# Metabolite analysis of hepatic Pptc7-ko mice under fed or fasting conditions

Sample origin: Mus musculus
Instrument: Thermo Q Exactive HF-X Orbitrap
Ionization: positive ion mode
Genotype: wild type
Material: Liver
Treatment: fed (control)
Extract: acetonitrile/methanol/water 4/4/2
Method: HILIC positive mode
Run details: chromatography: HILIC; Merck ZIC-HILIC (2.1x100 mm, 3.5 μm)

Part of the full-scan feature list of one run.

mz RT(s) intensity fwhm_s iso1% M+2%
482.360 493 8.1e5 4 27 -
103.055 493 3.3e5 7 - -
504.342 493 2.6e5 3 - -
192.159 494 1.2e6 4 10 -
132.084 494 4.3e5 8 - -
123.941 494 2.3e5 60 - -
160.133 495 5.6e5 5 - -
156.113 495 8.5e5 17 11 -
307.122 495 2.7e5 4 - -
124.087 497 8.7e5 49 8 -
100.113 497 3.4e5 8 - -
570.283 497 2.6e5 5 30 -
162.009 497 2.3e5 9 - -
241.932 497 2.3e5 5 - -
156.954 497 1.1e6 3 - -
197.981 497 4.4e5 4 - -
290.919 497 2.7e5 3 - -
172.928 497 2.4e5 5 - -
526.314 499 4.0e5 5 25 -
117.103 499 4.4e5 5 - -
512.335 499 2.5e5 4 - -
101.071 500 8.4e5 13 - -
240.109 500 4.5e5 7 - -
262.091 500 3.5e5 7 - -
130.123 501 3.3e6 14 7 -
260.186 501 2.9e6 4 12 2
166.090 501 9.5e5 9 6 6
112.087 501 7.6e5 17 - -
170.129 502 5.8e5 24 - -
146.118 502 5.6e5 12 - -
85.077 502 3.5e5 8 - -
305.161 502 2.6e5 3 - -
115.087 502 2.9e6 4 5 -
294.170 502 3.2e5 3 - -
386.867 503 1.0e6 3 47 -
173.128 503 9.6e5 6 10 -
293.078 503 9.6e5 6 10 -
217.092 503 6.3e5 6 10 -
258.069 503 6.0e5 7 9 -
277.101 503 5.6e5 6 17 -
192.040 503 5.1e5 7 - -
334.055 503 4.9e5 8 16 -
271.096 503 3.0e5 5 - -
340.072 503 3.0e5 8 - -
236.074 503 2.6e5 6 - -
133.099 503 2.4e5 5 - -
329.142 503 2.4e5 4 - -
364.152 503 2.4e5 4 - -
192.159 503 1.5e6 4 10 -
107.967 503 1.0e6 63 - -
736.517 503 4.9e5 3 48 -
255.119 503 3.2e5 5 - -
405.128 503 2.3e5 5 - -
750.522 504 1.2e6 5 55 12
502.280 504 3.8e5 5 30 -
338.193 504 2.3e5 7 - -
245.222 505 1.2e6 5 12 -
177.102 505 1.9e6 3 - -
174.149 505 8.6e5 5 9 -
145.097 505 2.9e5 4 - -
190.097 506 5.9e5 3 - -
173.071 506 5.9e5 3 - -
529.980 506 4.7e5 3 70 -
235.108 506 3.2e5 3 - -
159.113 506 2.7e5 5 - -
162.149 507 2.9e6 4 8 -
199.157 507 3.0e5 3 - -
397.306 507 2.6e5 4 - -
371.254 508 2.4e5 3 - -
177.106 508 1.2e6 3 - -
659.405 508 3.6e5 9 32 -
148.993 510 5.5e5 62 - -
434.313 510 4.7e5 29 30 -
199.101 510 3.9e5 4 - -
179.035 511 1.2e6 7 5 45
162.009 511 6.0e5 17 - -
164.007 511 2.6e5 13 - -
166.134 512 2.4e5 12 - -
159.092 513 1.0e6 5 12 -
265.177 513 8.2e5 7 15 -
249.061 513 4.8e5 5 14 -
158.084 513 4.2e5 5 - -
246.170 513 2.4e6 5 13 -
98.097 513 1.6e6 4 8 -
284.099 513 1.3e6 6 8 -
152.057 513 8.5e5 6 6 -
306.081 513 5.9e5 5 - -
613.282 513 5.3e5 4 30 -
555.198 513 3.2e5 6 27 -
168.150 514 1.8e6 5 11 -
253.239 514 4.2e5 9 17 -
101.071 515 3.0e6 3 4 -
139.098 515 2.0e6 3 - -
234.196 515 1.0e6 3 14 -
293.078 515 6.2e5 5 9 -
108.081 515 4.9e5 4 - -
334.055 515 4.3e5 5 - -
192.040 515 3.2e5 5 - -
277.101 515 3.1e5 5 - -
217.092 515 3.0e5 5 - -
114.103 515 3.0e5 3 - -
122.072 515 2.3e5 2 - -
102.092 516 2.3e6 3 5 -
120.102 516 1.0e6 2 - -
220.181 516 4.6e5 9 - -
140.118 516 3.2e5 5 - -
199.001 518 1.6e6 37 7 37
199.999 519 2.3e6 41 - -
659.405 519 6.6e5 4 31 -
189.970 519 3.1e5 59 - -
158.118 520 1.1e6 7 9 -
149.063 520 4.6e5 5 - -
136.062 521 6.3e5 13 - -
351.001 521 5.7e5 32 - -
281.952 521 3.6e5 30 - -
271.973 521 3.0e5 58 - -
433.005 521 2.8e5 49 - -
268.998 522 2.9e6 59 - -
164.074 522 1.7e6 5 6 5
118.098 523 3.9e5 4 - -
136.062 523 5.8e5 6 - -
187.999 523 2.6e5 59 - -
226.144 525 5.1e5 4 - -
555.198 525 4.5e5 3 26 -
105.043 525 2.5e6 66 - -
202.119 525 4.3e5 6 - -
248.005 526 2.4e5 32 - -
116.082 527 9.8e5 4 - -
329.007 527 7.2e5 30 - -
666.434 527 3.5e5 3 29 -
189.135 527 3.0e5 4 - -
105.996 529 2.6e5 61 - -
206.077 530 1.8e6 42 11 -
247.004 530 1.7e6 32 - -
167.048 530 1.6e6 59 - -
166.051 530 1.2e6 56 - -
167.154 530 9.9e5 67 - -
304.008 530 8.2e5 32 - -
226.144 530 6.2e5 3 - -
364.016 530 5.4e5 32 22 -
102.038 530 4.6e5 4 - -
404.993 530 4.5e5 31 - -
225.029 530 4.1e5 68 - -
249.002 530 2.6e5 32 - -
254.136 531 1.6e6 7 - -
124.024 531 4.4e5 43 - -
130.086 531 7.1e5 8 7 -
102.055 531 2.7e5 64 - -
102.038 532 6.7e5 3 - -
104.053 532 4.8e5 7 - -
282.120 533 1.9e6 4 11 -
133.032 533 1.5e6 7 6 5
194.022 533 1.0e6 7 - -
352.012 533 2.9e5 6 - -
264.126 533 2.7e5 5 - -
278.955 533 3.7e5 31 - -
265.177 534 4.4e5 17 13 -
282.013 534 3.6e5 41 - -
183.061 534 3.4e5 43 - -
263.985 534 2.7e5 32 - -
426.988 535 4.9e5 30 - -
322.990 535 2.7e5 32 - -
539.221 535 2.9e5 5 27 -
502.974 537 3.5e5 30 - -
206.027 538 6.4e5 34 - -
140.071 538 2.7e5 5 - -
128.954 538 2.6e5 36 - -
103.087 539 2.2e6 5 4 -
344.984 539 1.8e6 30 10 -
180.978 539 1.3e6 35 - -
420.971 539 8.0e5 30 13 -
297.991 539 7.3e5 35 - -
379.994 539 6.6e5 31 - -
225.072 539 2.5e5 38 - -
339.018 539 6.5e5 35 - -
338.968 539 5.7e5 32 14 -
124.076 540 2.2e5 3 - -
199.039 541 4.8e5 36 - -
126.092 542 7.4e5 3 - -
154.134 542 2.8e5 45 - -
202.155 543 2.5e6 6 11 -
223.008 543 5.0e5 34 - -
143.118 543 1.8e6 5 - -
166.084 543 1.6e6 7 8 -
200.023 543 8.7e5 54 - -
828.551 543 7.3e5 8 55 -
150.113 543 5.0e5 6 - -
796.525 543 4.9e5 3 47 -
169.986 543 4.3e5 3 - -
124.076 543 3.9e5 7 - -
185.960 543 3.8e5 3 - -
805.555 543 3.8e5 6 - -
862.555 543 3.4e5 3 43 29
844.525 543 2.8e5 3 56 -
140.002 544 3.0e6 60 - -
208.075 544 2.7e5 45 - -
323.040 545 6.6e5 37 19 -
117.103 545 6.4e5 7 - -
185.021 545 6.2e5 59 - -
190.155 545 5.5e5 5 - -
